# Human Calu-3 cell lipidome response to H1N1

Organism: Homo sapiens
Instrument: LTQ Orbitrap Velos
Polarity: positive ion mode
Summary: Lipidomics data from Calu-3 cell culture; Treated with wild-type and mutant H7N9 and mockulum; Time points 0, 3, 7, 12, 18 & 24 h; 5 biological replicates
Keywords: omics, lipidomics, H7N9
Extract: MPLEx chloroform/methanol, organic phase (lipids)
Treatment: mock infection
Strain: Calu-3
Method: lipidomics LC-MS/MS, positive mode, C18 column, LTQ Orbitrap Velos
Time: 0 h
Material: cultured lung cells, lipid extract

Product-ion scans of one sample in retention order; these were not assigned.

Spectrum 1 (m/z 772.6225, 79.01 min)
strong (>30%): 184.009
medium (5-30%): 712.681 713.699 729.597 754.756 755.693
weak (<5%): 279.294 283.205 436.272 504.523 553.709 573.596 617.807 640.377 644.799 666.602 674.605 714.793 728.369 736.683 743.358 751.424 756.435 757.734 769.487

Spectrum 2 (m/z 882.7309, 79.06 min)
strong (>30%): 183.957
medium (5-30%): 504.373 616.368 797.567 822.743 823.620 864.422 865.299
weak (<5%): 186.140 383.861 491.307 505.350 597.640 599.803 614.508 636.677 698.489 723.500 743.369 752.701 794.746 809.694 821.364 824.388 846.464 857.476 866.334 874.661

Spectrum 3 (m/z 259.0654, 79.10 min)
strong (>30%): 217.005 241.093 242.037
medium (5-30%): 99.101 159.127 175.175 185.110 189.154 197.002 199.087 201.055 213.110 215.104 215.962 230.099 240.199
weak (<5%): 121.023 135.105 147.135 157.024 175.910 177.189 184.210 200.069 203.075 223.102 224.216 227.098

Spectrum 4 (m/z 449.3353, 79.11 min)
strong (>30%): 389.095 390.879 431.342
medium (5-30%): 85.114 141.150 142.168 179.131 289.129 290.197 291.266 308.280 309.221 312.147 337.158 347.253 349.205 361.405 392.198 399.487 403.299 406.091 407.143 413.339 421.427 432.094 432.851 440.529
weak (<5%): 375.330

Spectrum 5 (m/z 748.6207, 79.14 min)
strong (>30%): 183.974
medium (5-30%): 185.026 364.311 607.891 729.999 730.650 731.435
weak (<5%): 186.077 385.274 400.187 510.601 547.415 548.307 549.322 563.670 605.692 607.184 687.661 688.599 690.031 704.609 705.845 708.315 713.348 716.549 718.001 725.557 739.344

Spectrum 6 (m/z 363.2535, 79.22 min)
strong (>30%): 247.047 302.930 345.172
medium (5-30%): 99.075 149.020 195.035 253.221 265.027 299.294 304.089 305.002 307.210 317.348 319.173 320.904 327.210 331.093 346.186
weak (<5%): 176.969 227.113 251.071 261.154 275.204 285.296 289.109 321.941 335.230 353.903

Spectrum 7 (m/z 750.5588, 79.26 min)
strong (>30%): 184.005 390.362 691.973 732.519
medium (5-30%): 185.089 361.311 364.338 387.307 453.434 493.547 511.442 537.511 542.516 561.506 609.676 661.722 662.592 665.179 689.229 690.252 691.026 706.511 707.541 709.213 714.508 719.441 722.790 733.580

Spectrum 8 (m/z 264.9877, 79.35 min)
strong (>30%): 222.976 223.978 264.987
medium (5-30%): 221.992 224.979
weak (<5%): 205.974 241.987 247.972

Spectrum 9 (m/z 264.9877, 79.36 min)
strong (>30%): 247.156
medium (5-30%): 136.114 155.015 163.146 169.131 177.034 181.092 205.086 206.030 206.974 218.140 219.146 220.945 223.202 237.118 246.120 248.070
weak (<5%): 97.092 137.172 149.058 165.092 180.183 189.094 191.052 201.102 213.031 224.059 236.205

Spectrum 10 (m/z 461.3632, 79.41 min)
strong (>30%): 443.249 444.293 461.369
medium (5-30%): 141.102 155.109 289.077 303.141 307.147 321.309 373.301 401.257 402.330 403.331 404.476 405.242 419.114 420.258 445.135 452.343
weak (<5%): 83.104 177.996 318.334 345.260 383.995 417.241 417.939 426.313 459.222

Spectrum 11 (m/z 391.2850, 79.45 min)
strong (>30%): 148.948 279.123
medium (5-30%): 71.087 113.087 166.961 261.050
weak (<5%): 259.983 373.185 374.184

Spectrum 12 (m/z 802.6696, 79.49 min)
strong (>30%): 183.996
medium (5-30%): 742.656
weak (<5%): 185.034 367.307 456.446 475.498 482.515 538.655 546.570 619.471 644.310 661.668 669.936 717.448 718.749 743.612 745.015 756.922 759.460 779.125 784.719 785.753

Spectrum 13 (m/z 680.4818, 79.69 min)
strong (>30%): 624.566 662.170 663.374
medium (5-30%): 303.266 309.123 311.344 509.394 515.048 532.581 534.325 539.359 557.271 590.788 594.972 609.388 612.346 617.065 620.208 622.308 623.862 626.633 636.496 637.269 644.328 651.553 664.276 675.135
weak (<5%): 425.275

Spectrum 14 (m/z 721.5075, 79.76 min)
strong (>30%): 183.994 703.472
medium (5-30%): 184.996 533.501 574.463 595.425 661.369 662.240 663.264 677.581 685.314 702.827 704.664 709.442
weak (<5%): 357.183 365.173 397.230 495.691 538.803 553.463 589.518 636.370 658.493 659.598 675.650 676.867 689.284 693.278

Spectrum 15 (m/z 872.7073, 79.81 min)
strong (>30%): 183.990 854.645 855.633
medium (5-30%): 464.531 492.532 575.671 599.450 687.592 689.759 758.905 809.527 812.514 813.576 836.893 856.569
weak (<5%): 496.435 504.464 539.840 617.186 672.615 730.533 761.158 790.647 800.638 815.246 831.077 840.919 864.229

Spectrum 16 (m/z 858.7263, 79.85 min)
strong (>30%): 184.013
medium (5-30%): 185.024 840.681 841.619
weak (<5%): 186.031 478.464 544.613 556.384 576.541 593.501 594.605 602.600 619.734 675.829 700.095 741.594 757.034 757.679 771.591 782.689 798.512 799.517 812.896 814.031 814.784 815.664 825.866 826.686

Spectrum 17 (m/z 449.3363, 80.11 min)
strong (>30%): 389.320 390.723 431.313
medium (5-30%): 141.049 142.116 149.929 289.173 290.189 291.121 308.230 322.190 323.324 361.405 365.230 367.153 375.142 391.457 395.292 403.395 407.320 413.450 417.310 421.386 432.396 440.393
weak (<5%): 294.830 303.175 335.192

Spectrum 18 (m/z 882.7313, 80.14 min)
strong (>30%): 184.027 823.672
medium (5-30%): 616.633 797.573 822.537 839.110 865.131
weak (<5%): 305.011 504.394 508.367 543.415 553.383 574.623 599.642 610.311 614.452 626.201 628.509 642.500 770.742 782.266 787.314 824.584 843.968 864.280 866.123 872.986 881.195

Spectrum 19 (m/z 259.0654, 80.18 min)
strong (>30%): 157.033 199.204 217.070 241.110 242.234
medium (5-30%): 133.096 152.052 153.069 158.879 175.169 177.163 185.098 198.099 201.132 203.215 211.100 213.218 215.207 216.115 227.139 230.175 231.206
weak (<5%): 110.070 149.028 151.176 160.142 189.192 212.188

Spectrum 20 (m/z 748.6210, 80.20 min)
strong (>30%): 183.968
medium (5-30%): 184.997 364.280 510.449 688.242 729.781 730.626 731.532
weak (<5%): 185.995 385.302 563.561 607.971 617.702 625.416 663.284 669.708 690.250 691.042 695.074 704.822 705.493 706.303 712.305 713.133 718.847 720.662 736.712 739.375

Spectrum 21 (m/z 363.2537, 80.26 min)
strong (>30%): 247.070 303.040 345.308
medium (5-30%): 99.112 148.960 195.141 265.075 304.062 305.061 307.086 317.144 319.226 320.129 321.097 346.257
weak (<5%): 167.042 177.102 182.107 219.258 221.225 235.147 275.068 278.009 283.199 322.203 327.254 331.214 335.095

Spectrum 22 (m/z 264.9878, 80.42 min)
strong (>30%): 222.977 223.978 264.987
medium (5-30%): 221.993 224.979
weak (<5%): 205.972 207.003 241.988 247.972

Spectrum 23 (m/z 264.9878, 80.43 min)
strong (>30%): 247.219
medium (5-30%): 111.070 121.078 125.064 149.146 159.121 176.971 181.079 187.052 204.240 205.033 207.062 209.108 219.136 221.255 223.223 229.156 237.287 246.204 248.062
weak (<5%): 136.934 150.043 150.969 166.924 168.012 179.084 180.055 199.083

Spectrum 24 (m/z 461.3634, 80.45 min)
strong (>30%): 141.137 303.242 401.231 403.216 443.394 444.297
medium (5-30%): 155.039 255.226 289.288 307.168 321.224 373.397 375.270 376.436 387.397 402.161 404.147 405.199 415.323 416.227 417.136 419.236 420.433 425.298 429.337 431.309 452.350 459.118

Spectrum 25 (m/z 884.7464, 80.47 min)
strong (>30%): 184.011
medium (5-30%): 799.892 824.730 825.896 826.928 866.805 867.755
weak (<5%): 185.114 410.367 478.532 492.513 504.393 573.245 576.624 577.913 599.658 620.648 698.353 701.632 758.566 766.674 782.081 810.604 823.502 828.594 840.561 852.165 865.806

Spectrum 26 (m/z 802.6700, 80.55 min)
strong (>30%): 183.945
medium (5-30%): 784.416
weak (<5%): 184.939 303.137 397.444 527.553 545.839 546.621 547.550 559.398 641.886 670.624 684.433 696.414 714.395 726.658 728.578 741.561 742.538 743.375 756.023 759.733 767.428 781.467 785.572 786.704 788.549 794.189

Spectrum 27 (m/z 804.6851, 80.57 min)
strong (>30%): 183.966
medium (5-30%): 184.904 591.404 786.532 787.578
weak (<5%): 326.936 504.574 519.312 547.435 566.513 577.689 652.451 663.632 671.818 692.785 702.975 706.657 744.549 745.828 746.498 760.529 761.632 768.957 771.181 774.434 781.882 783.790 788.976

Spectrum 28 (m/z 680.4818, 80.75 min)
strong (>30%): 624.348 662.511 663.499
medium (5-30%): 291.337 325.373 333.184 470.484 506.186 536.391 555.795 568.431 595.260 601.442 603.494 604.544 608.507 617.339 620.352 621.233 622.083 636.436 637.372 644.204 649.885 652.330 664.964 671.252 672.344

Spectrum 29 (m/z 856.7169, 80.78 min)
strong (>30%): 183.991
weak (<5%): 508.412 592.563 600.677 616.594 797.659 812.688 817.322 838.575 839.447

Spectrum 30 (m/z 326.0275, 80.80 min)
strong (>30%): 224.979 266.006 266.989
medium (5-30%): 223.978
weak (<5%): 222.994 248.974 284.017 285.000
